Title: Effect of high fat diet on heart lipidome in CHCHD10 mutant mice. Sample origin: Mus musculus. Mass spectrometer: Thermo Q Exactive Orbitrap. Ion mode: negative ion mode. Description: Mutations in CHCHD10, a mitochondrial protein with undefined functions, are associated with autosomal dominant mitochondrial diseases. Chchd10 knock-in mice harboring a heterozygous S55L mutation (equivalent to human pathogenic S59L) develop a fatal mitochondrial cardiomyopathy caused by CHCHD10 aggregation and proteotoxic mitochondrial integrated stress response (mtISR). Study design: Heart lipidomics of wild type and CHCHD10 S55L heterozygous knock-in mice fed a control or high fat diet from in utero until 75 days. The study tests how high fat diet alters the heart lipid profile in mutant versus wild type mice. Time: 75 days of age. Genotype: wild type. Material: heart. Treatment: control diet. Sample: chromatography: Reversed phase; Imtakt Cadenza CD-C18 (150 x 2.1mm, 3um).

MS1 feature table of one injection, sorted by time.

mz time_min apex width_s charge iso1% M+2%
729.544 19.66 1.3e5 7 - - -
946.585 19.66 1.3e5 10 - - -
1023.534 19.66 5.3e4 9 - - -
208.154 19.68 4.3e5 12 - - -
916.571 19.68 3.4e5 13 1 63 -
1509.175 19.68 3.4e5 8 1 81 -
786.601 19.68 2.8e5 10 1 53 -
831.979 19.68 2.1e5 10 2 83 -
1562.153 19.68 2.1e5 13 1 110 -
962.566 19.68 2.0e5 14 - - -
910.650 19.68 2.0e5 8 - - -
208.405 19.68 2.0e5 12 - - -
833.229 19.68 1.4e5 10 - - -
973.688 19.68 1.2e5 12 1 86 -
1037.588 19.68 9.9e4 14 - - -
208.280 19.68 8.9e4 7 - - -
1535.187 19.70 2.5e5 8 1 80 -
884.577 19.70 1.3e5 13 - - -
798.604 19.70 7.8e4 14 - - -
1366.979 19.71 2.3e5 118 - - -
676.529 19.71 1.1e5 5 - - -
1525.167 19.71 8.0e4 14 - - -
1562.258 19.73 5.3e5 6 1 93 51
968.583 19.73 2.2e5 18 1 46 -
804.555 19.73 2.1e5 10 - - -
204.484 19.73 4.8e4 9 - - -
584.526 19.75 3.3e5 9 1 36 -
1355.842 19.75 3.0e5 8 1 67 -
866.629 19.75 2.4e5 18 1 53 -
1551.184 19.75 1.7e5 10 1 97 -
1482.904 19.75 1.3e5 9 1 74 -
200.910 19.75 1.2e5 9 - - -
893.612 19.75 1.2e5 14 - - -
1533.174 19.75 1.0e5 7 1 96 -
918.579 19.75 9.0e4 9 - - -
1582.173 19.77 3.9e5 20 1 101 55
923.646 19.77 2.2e5 12 1 46 -
888.603 19.77 1.7e5 9 - - -
950.609 19.77 8.0e4 8 - - -
1235.749 19.79 4.6e5 22 1 95 -
1553.199 19.79 3.4e5 8 1 81 33
297.243 19.79 6.0e4 7 - - -
872.651 19.81 7.7e4 13 - - -
924.528 19.81 6.8e4 9 - - -
845.632 19.81 6.5e4 12 - - -
913.632 19.81 4.8e4 6 - - -
1514.150 19.83 2.8e5 8 1 108 48
1511.190 19.83 2.2e5 10 1 72 47
1485.177 19.83 2.0e5 8 1 132 67
886.559 19.83 1.8e5 12 1 68 -
1537.202 19.83 1.4e5 10 - - -
856.549 19.83 1.1e5 13 - - -
1588.273 19.83 1.1e5 6 1 64 -
939.605 19.83 9.1e4 14 - - -
773.535 19.83 9.1e4 7 - - -
859.537 19.83 7.2e4 10 - - -
1527.177 19.83 5.7e4 7 - - -
1262.771 19.83 5.6e4 15 - - -
764.560 19.85 6.0e5 15 1 58 -
866.592 19.85 5.4e5 12 1 60 -
1522.121 19.85 2.1e5 7 1 100 61
857.562 19.85 1.3e5 9 - - -
1546.119 19.85 1.0e5 15 - - -
878.535 19.85 9.5e4 13 - - -
930.546 19.85 9.5e4 12 - - -
1577.196 19.85 9.3e4 8 1 126 -
799.607 19.85 8.8e4 9 - - -
1496.105 19.85 7.6e4 6 - - -
1520.104 19.85 7.5e4 12 1 104 -
889.607 19.85 7.3e4 8 - - -
1590.149 19.85 6.3e4 7 - - -
769.621 19.87 2.8e5 9 1 43 9
819.616 19.87 2.3e5 14 - - -
876.616 19.87 1.9e5 16 - - -
1454.097 19.87 1.2e5 6 - - -
1579.212 19.87 1.2e5 9 1 62 -
1331.095 19.87 7.3e4 6 1 69 -
885.550 19.87 6.9e4 46 - - -
863.522 19.87 6.6e4 6 - - -
713.527 19.87 6.5e4 12 - - -
856.505 19.87 6.2e4 9 - - -
1503.098 19.87 6.1e4 5 1 92 -
581.153 19.87 5.4e4 9 - - -
596.526 19.89 4.9e5 9 1 45 -
696.508 19.89 2.2e5 12 - - -
842.629 19.89 2.0e5 9 1 60 -
613.516 19.89 1.9e5 12 1 41 -
1263.072 19.89 1.4e5 8 1 93 41
965.621 19.89 1.0e5 16 - - -
675.537 19.89 9.9e4 12 - - -
1173.735 19.89 9.4e4 9 - - -
847.568 19.89 8.7e4 9 - - -
861.713 19.89 7.8e4 10 - - -
1567.189 19.89 7.1e4 13 - - -
586.496 19.89 5.8e4 9 - - -
841.574 19.89 5.8e4 6 - - -
459.327 19.89 5.4e4 7 - - -
535.520 19.91 2.5e5 10 1 33 -
848.594 19.91 1.7e5 14 - - -
1233.734 19.91 1.4e5 15 1 73 -
722.605 19.91 1.2e5 9 1 53 -
781.587 19.91 1.1e5 9 - - -
581.891 19.91 6.7e4 7 - - -
915.627 19.91 5.9e4 10 - - -
875.728 19.91 5.6e4 9 - - -
942.586 19.91 5.5e4 7 - - -
873.658 19.91 5.2e4 7 - - -
1279.826 19.93 6.1e5 9 1 76 29
926.611 19.93 5.0e5 16 1 55 22
875.614 19.93 3.7e5 16 - - -
811.524 19.93 2.5e5 10 - - -
842.533 19.93 2.1e5 31 - - -
1237.762 19.93 2.1e5 27 1 80 -
837.547 19.93 1.8e5 14 - - -
625.553 19.93 1.6e5 9 1 40 -
994.598 19.93 1.1e5 7 1 52 -
862.519 19.93 1.1e5 8 - - -
943.600 19.93 8.8e4 10 - - -
877.534 19.93 8.3e4 28 - - -
890.630 19.93 7.7e4 8 - - -
784.504 19.93 7.5e4 10 - - -
853.531 19.93 6.9e4 8 1 61 -
852.524 19.93 6.9e4 8 - - -
699.511 19.93 5.1e4 7 - - -
695.504 19.95 3.9e5 13 - - -
681.523 19.95 1.0e5 10 - - -
847.697 19.95 9.3e4 9 1 58 -
851.519 19.95 7.8e4 8 - - -
966.623 19.95 5.7e4 8 - - -
1347.810 19.95 5.0e4 6 - - -
892.561 19.95 4.6e4 12 - - -
722.550 19.96 3.6e5 10 1 64 -
896.639 19.96 3.2e5 9 - - -
628.553 19.96 1.3e5 12 1 44 -
870.565 19.96 1.3e5 10 - - -
858.533 19.96 1.1e5 33 - - -
859.527 19.96 1.0e5 20 - - -
836.640 19.96 8.9e4 8 1 67 -
928.530 19.96 6.4e4 7 - - -
1261.765 19.96 6.3e4 13 - - -
877.621 19.96 5.9e4 13 - - -
825.605 19.98 3.7e5 8 1 65 22
874.560 19.98 2.7e5 8 1 40 17
862.631 19.98 9.1e4 19 1 37 -
1505.113 19.98 8.7e4 6 - - -
1331.820 19.98 7.5e4 7 1 92 -
920.639 19.98 6.9e4 8 - - -
749.569 19.98 6.4e4 8 - - -
1590.182 19.98 6.0e4 6 1 103 -
929.528 20.00 1.3e5 9 - - -
843.537 20.00 1.1e5 29 - - -
1535.187 20.00 5.5e4 9 1 84 -
1564.167 20.02 1.2e5 9 1 95 -
1561.206 20.02 1.1e5 7 1 70 42
645.542 20.02 1.0e5 12 - - -
1576.108 20.02 9.3e4 6 - - -
891.547 20.02 9.1e4 9 - - -
850.560 20.02 7.3e4 36 1 60 -
847.559 20.02 6.8e4 9 - - -
902.512 20.02 6.5e4 11 - - -
963.643 20.02 5.8e4 7 - - -
1528.112 20.02 5.6e4 7 - - -
1530.124 20.02 5.1e4 13 - - -
1584.134 20.02 4.5e4 5 - - -
622.542 20.04 4.0e5 9 1 43 -
839.559 20.04 3.7e5 12 1 47 -
639.532 20.04 3.5e5 8 1 33 -
912.536 20.04 3.5e5 9 1 54 17
786.527 20.04 2.5e5 8 1 38 -
1554.127 20.04 2.5e5 7 1 97 41
918.661 20.04 1.4e5 12 1 64 -
1570.119 20.04 1.0e5 12 1 75 -
906.516 20.04 1.0e5 11 1 59 -
963.495 20.04 7.7e4 8 - - -
1506.128 20.04 7.6e4 8 1 86 -
980.525 20.04 7.5e4 8 - - -
1199.794 20.04 5.8e4 6 - - -
1552.117 20.04 4.9e4 8 1 127 -
1249.309 20.04 4.6e4 8 - - -
838.561 20.06 2.7e5 26 - - -
782.570 20.06 2.6e5 12 1 49 15
715.577 20.06 1.2e5 8 - - -
934.656 20.06 1.1e5 12 1 67 -
612.514 20.06 7.7e4 11 - - -
1547.118 20.06 4.5e4 9 1 143 -
928.512 20.06 4.4e4 5 - - -
1522.121 20.08 2.5e5 8 1 103 56
855.549 20.08 1.0e5 25 - - -
1496.106 20.08 7.1e4 11 - - -
1239.773 20.08 6.1e4 15 - - -
905.612 20.08 4.7e4 7 - - -
892.553 20.08 4.5e4 9 - - -
824.619 20.10 1.4e5 11 1 39 -
1544.104 20.10 1.2e5 9 1 86 -
888.572 20.10 8.0e4 14 1 51 -
1572.132 20.10 8.0e4 11 1 82 54
1135.720 20.10 5.6e4 18 - - -
904.611 20.10 4.4e4 5 - - -
829.534 20.12 5.1e5 11 1 38 15
1161.737 20.12 4.2e5 15 1 56 24
